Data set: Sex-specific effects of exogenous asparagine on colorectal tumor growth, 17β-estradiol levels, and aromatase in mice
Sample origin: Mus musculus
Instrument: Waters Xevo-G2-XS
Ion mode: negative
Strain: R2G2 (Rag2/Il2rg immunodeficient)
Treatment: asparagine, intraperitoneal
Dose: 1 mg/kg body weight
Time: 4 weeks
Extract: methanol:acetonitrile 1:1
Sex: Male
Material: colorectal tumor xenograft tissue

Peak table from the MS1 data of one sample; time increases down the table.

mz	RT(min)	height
248.978	0.36	1.2e4
489.285	0.37	1.8e4
430.980	0.38	1.2e4
188.988	0.38	9.0e3
480.978	0.38	7.5e3
368.983	0.38	3.5e5
412.974	0.38	6.3e4
335.064	0.38	4.0e4
330.985	0.38	3.1e4
379.259	0.38	2.9e4
380.983	0.38	2.0e4
349.007	0.38	1.1e4
394.983	0.38	9.9e3
444.980	0.38	8.1e3
280.987	0.39	4.7e4
349.246	0.39	9.8e3
344.985	0.39	8.8e3
187.008	0.39	7.9e3
172.993	0.40	3.0e5
421.233	0.40	6.6e4
180.993	0.40	3.0e4
307.199	0.40	1.7e4
351.227	0.40	9.0e3
244.988	0.40	7.9e3
93.035	0.40	7.5e3
293.184	0.40	1.0e5
230.990	0.40	6.3e4
279.167	0.40	6.1e4
337.211	0.40	2.2e4
130.994	0.40	2.0e4
194.990	0.40	1.2e4
323.194	0.40	7.6e3
265.154	0.41	3.2e5
309.180	0.41	5.7e4
168.990	0.41	1.2e4
153.020	0.41	9.3e3
333.013	0.41	8.5e3
479.327	0.41	7.5e3
465.315	0.41	1.2e6
321.050	0.41	5.3e5
463.297	0.41	2.1e4
381.240	0.41	1.6e4
465.699	0.41	1.2e4
468.314	0.41	1.0e4
395.254	0.41	7.8e3
473.290	0.42	1.3e6
353.207	0.42	4.1e4
209.071	0.42	2.1e4
473.687	0.42	9.5e3
425.263	0.42	9.6e3
457.259	0.42	8.2e3
126.906	0.43	4.4e4
397.233	0.43	2.2e4
253.023	0.43	1.5e4
339.207	0.44	2.0e6
213.967	0.44	8.0e4
339.536	0.44	2.7e4
340.316	0.44	1.4e4
665.402	0.44	9.7e3
441.258	0.44	9.2e3
325.191	0.45	2.7e6
212.006	0.45	3.1e5
325.516	0.45	5.7e4
326.295	0.45	4.3e4
417.216	0.45	2.9e4
326.520	0.45	2.3e4
328.189	0.45	1.1e4
673.368	0.45	1.1e4
441.263	0.45	9.0e3
183.014	0.45	5.2e4
249.152	0.45	2.3e4
651.386	0.45	1.5e4
637.369	0.45	1.5e4
659.350	0.45	1.2e4
349.212	0.45	9.0e3
311.174	0.46	2.5e6
311.493	0.46	5.5e4
250.149	0.46	1.6e4
623.354	0.46	9.6e3
645.337	0.46	8.7e3
297.159	0.46	9.7e5
250.152	0.46	1.3e4
337.190	0.46	1.3e4
297.466	0.46	1.1e4
315.141	0.47	1.7e4
323.174	0.47	1.7e4
213.081	0.48	1.9e4
653.313	0.48	8.3e4
309.159	0.48	1.5e4
242.989	0.48	9.0e3
295.141	0.48	7.3e3
685.517	0.49	1.2e4
663.534	0.49	5.4e4
661.516	0.49	3.7e4
665.547	0.49	3.6e4
637.517	0.49	3.6e4
639.531	0.49	2.5e4
689.548	0.49	1.5e4
635.501	0.49	1.2e4
687.533	0.49	1.1e4
699.090	0.49	1.1e4
625.069	0.49	9.4e3
337.045	0.49	8.9e3
677.547	0.50	3.5e4
651.531	0.50	3.0e4
675.532	0.50	2.5e4
679.563	0.50	2.4e4
681.307	0.50	2.3e4
653.546	0.50	2.2e4
695.323	0.50	1.6e4
281.251	0.50	1.4e4
569.157	0.50	1.2e4
543.065	0.50	1.1e4
649.517	0.50	9.3e3
703.562	0.50	8.9e3
409.316	0.50	7.8e3
681.574	0.50	7.7e3
485.078	0.51	4.9e4
301.258	0.51	2.5e4
281.254	0.51	1.4e4
192.991	0.51	7.4e3
319.237	0.51	1.8e4
387.041	0.51	7.7e3
306.223	0.52	7.8e3
293.160	0.53	9.0e4
323.186	0.53	1.5e4
181.992	0.53	1.5e4
401.144	0.53	1.1e4
291.199	0.53	9.6e4
356.138	0.53	1.5e4
294.159	0.53	1.4e4
277.183	0.54	1.2e5
295.154	0.54	5.3e4
336.325	0.54	1.2e4
223.028	0.54	2.5e5
239.060	0.54	5.9e4
167.143	0.54	5.8e4
374.244	0.54	4.8e4
185.110	0.54	3.5e4
706.632	0.54	1.6e4
225.149	0.54	1.2e4
690.599	0.54	1.2e4
644.595	0.54	8.5e3
709.609	0.54	7.2e3
211.132	0.55	1.4e5
191.107	0.55	6.8e4
692.617	0.55	3.0e4
646.611	0.55	2.2e4
694.631	0.55	2.0e4
158.059	0.55	1.5e4
247.043	0.55	1.5e4
341.178	0.55	1.3e4
240.058	0.55	1.1e4
708.644	0.55	1.1e4
582.508	0.55	6.2e4
325.076	0.55	3.4e4
584.522	0.55	1.9e4
221.154	0.55	1.8e4
538.518	0.55	1.5e4
580.492	0.55	1.1e4
598.537	0.55	1.1e4
207.137	0.55	1.0e4
331.263	0.55	8.3e3
358.236	0.55	7.8e3
451.303	0.55	7.5e3
165.977	0.56	2.6e5
401.291	0.56	7.3e4
536.503	0.56	5.0e4
177.091	0.56	3.6e4
596.524	0.56	2.9e4
437.289	0.56	2.2e4
447.274	0.56	1.9e4
423.273	0.56	1.8e4
285.041	0.56	1.5e4
534.488	0.56	9.2e3
134.006	0.56	8.2e3
279.232	0.56	3.1e5
413.290	0.56	2.2e5
281.247	0.56	1.9e5
415.307	0.56	1.3e5
399.275	0.56	9.8e4
255.232	0.56	2.8e4
241.106	0.56	2.4e4
461.289	0.56	2.0e4
285.221	0.56	1.5e4
648.626	0.56	1.4e4
367.356	0.56	1.1e4
327.163	0.56	1.1e4
389.289	0.56	9.5e3
93.033	0.56	7.0e3
195.137	0.57	9.3e4
239.126	0.57	8.8e4
325.309	0.57	2.8e4
253.215	0.57	1.8e4
199.005	0.57	1.3e4
387.273	0.57	1.0e4
318.009	0.57	8.8e3
653.300	0.57	1.0e5
209.987	0.57	1.3e4
207.010	0.58	3.0e4
283.263	0.58	2.5e4
165.039	0.58	1.4e4
149.008	0.58	9.2e3
110.975	0.59	8.3e4
251.059	0.59	6.6e4
599.498	0.59	2.8e4
252.060	0.59	1.4e4
601.511	0.59	9.2e3
876.515	0.59	8.2e3
495.307	0.59	1.8e4
709.607	0.59	1.7e4
758.419	0.59	1.6e4
509.323	0.59	1.3e4
852.516	0.59	1.2e4
419.290	0.59	8.1e3
138.018	0.60	3.5e4
512.298	0.60	3.3e4
253.055	0.60	7.5e3
435.249	0.60	7.2e4
474.360	0.60	2.0e4
711.621	0.60	1.5e4
498.244	0.60	8.9e3
185.026	0.61	2.9e4
472.345	0.61	2.8e4
448.173	0.61	9.9e3
297.278	0.61	9.6e3
150.000	0.61	2.7e5
121.029	0.61	5.7e4
241.214	0.61	2.2e4
446.330	0.61	1.4e4
433.232	0.61	1.1e4
470.329	0.61	7.9e3
367.356	0.62	2.0e4
391.357	0.62	1.6e4
444.313	0.62	1.6e4
387.325	0.62	1.4e4
171.137	0.62	1.3e4
383.294	0.62	1.2e4
385.309	0.62	1.1e4
393.372	0.62	1.0e4
365.342	0.62	1.2e5
359.295	0.62	1.0e5
363.326	0.62	6.4e4
357.278	0.62	4.7e4
434.236	0.62	3.3e4
188.037	0.62	1.6e4
361.309	0.62	1.1e4
331.263	0.63	1.2e6
337.312	0.63	2.4e5
335.294	0.63	8.4e4
355.264	0.63	6.9e4
333.277	0.63	5.7e4
339.323	0.63	2.3e4
410.236	0.63	2.3e4
416.283	0.63	1.9e4
418.296	0.63	1.8e4
775.525	0.63	1.7e4
773.509	0.63	1.3e4
771.494	0.63	9.9e3
432.220	0.63	7.3e3
747.495	0.63	7.6e4
751.526	0.63	7.3e4
749.511	0.63	6.4e4
137.023	0.63	6.4e4
311.292	0.63	2.6e4
312.983	0.63	9.8e3
477.263	0.63	8.8e3
777.540	0.63	8.1e3
414.268	0.63	7.4e3
309.277	0.64	4.6e5
723.496	0.64	3.9e5
725.508	0.64	3.8e5
727.526	0.64	2.3e5
388.253	0.64	2.3e5
390.268	0.64	1.9e5
299.199	0.64	6.3e4
607.471	0.64	4.0e4
395.243	0.64	2.5e4
753.543	0.64	2.4e4
309.597	0.64	2.0e4
93.033	0.64	1.8e4
721.478	0.64	1.8e4
295.262	0.64	1.8e4
228.068	0.64	1.5e4
657.490	0.64	1.3e4
633.488	0.64	1.3e4
659.508	0.64	9.1e3
683.507	0.64	7.9e3
180.032	0.64	7.4e3
304.235	0.64	2.7e6
305.246	0.64	1.2e6
329.247	0.64	9.5e5
699.494	0.64	6.7e5
307.264	0.64	4.0e5
701.510	0.64	3.1e5
673.482	0.64	1.6e5
304.553	0.64	1.5e5
259.242	0.64	7.5e4
697.479	0.64	7.2e4
305.561	0.64	6.4e4
386.234	0.64	5.4e4
307.583	0.64	3.8e4
306.521	0.64	2.8e4
195.137	0.64	2.4e4
629.453	0.64	2.2e4
631.469	0.64	2.1e4
655.468	0.64	1.7e4
254.981	0.64	7.9e3
303.236	0.65	5.8e6
281.251	0.65	4.5e6
327.233	0.65	3.5e6
281.553	0.65	2.0e5
303.549	0.65	1.8e5
282.358	0.65	1.1e5
327.558	0.65	6.2e4
405.011	0.65	4.8e4
671.464	0.65	3.8e4
653.453	0.65	2.6e4
171.011	0.65	2.1e4
284.574	0.65	2.0e4
677.452	0.65	1.4e4
279.403	0.65	3.8e5
301.217	0.65	2.4e5
279.537	0.65	1.9e5
362.237	0.65	1.4e5
283.432	0.65	9.8e4
282.557	0.65	7.4e4
283.567	0.65	6.6e4
279.708	0.65	5.1e4
280.235	0.66	2.1e6
280.541	0.66	9.6e4
267.231	0.66	2.7e4
269.247	0.66	2.1e4
360.219	0.66	1.3e4
645.443	0.66	1.2e4
635.519	0.66	1.1e4
277.217	0.66	1.2e6
249.023	0.66	1.9e4
647.461	0.66	1.2e4
277.514	0.66	1.1e4
255.232	0.67	3.1e6
193.088	0.67	3.8e5
254.219	0.67	2.9e5
253.378	0.67	7.4e4
256.398	0.67	7.3e4
459.250	0.67	4.1e4
253.502	0.67	3.4e4
483.250	0.67	3.2e4
461.266	0.67	2.5e4
256.523	0.67	2.2e4
605.453	0.67	1.6e4
507.251	0.67	1.3e4
275.199	0.67	7.3e3
581.453	0.67	1.4e4
609.493	0.67	8.4e3
267.114	0.68	4.7e4
251.199	0.68	3.7e4
583.470	0.68	1.5e4
557.453	0.68	9.6e3
559.469	0.68	1.4e4
561.486	0.68	1.3e4
334.204	0.68	1.2e4
585.483	0.68	8.7e3
705.397	0.68	7.6e3
227.203	0.69	7.8e5
241.214	0.69	4.7e4
185.117	0.69	3.6e4
681.397	0.69	7.5e3
225.186	0.70	1.8e5
249.184	0.70	2.3e4
265.143	0.70	7.0e3
223.168	0.70	3.1e5
213.184	0.71	1.1e4
865.502	0.71	2.8e6
869.530	0.71	4.3e5
865.802	0.71	9.8e4
867.678	0.71	4.4e4
866.035	0.71	4.2e4
866.189	0.71	1.9e4
199.170	0.72	2.0e6
841.503	0.72	1.4e6
843.515	0.72	6.8e5
888.623	0.72	1.3e5
886.609	0.72	9.4e4
841.795	0.72	3.9e4
199.421	0.72	3.6e4
839.485	0.72	2.3e4
860.588	0.72	1.1e4
843.809	0.72	7.5e3
884.589	0.72	7.0e3
845.529	0.72	3.2e5
197.155	0.72	1.5e5
400.178	0.72	8.3e3
577.349	0.72	8.1e3
278.183	0.73	5.9e5
277.350	0.73	1.5e5
817.794	0.73	1.4e5
819.805	0.73	1.2e5
818.020	0.73	5.6e4
820.034	0.73	4.0e4
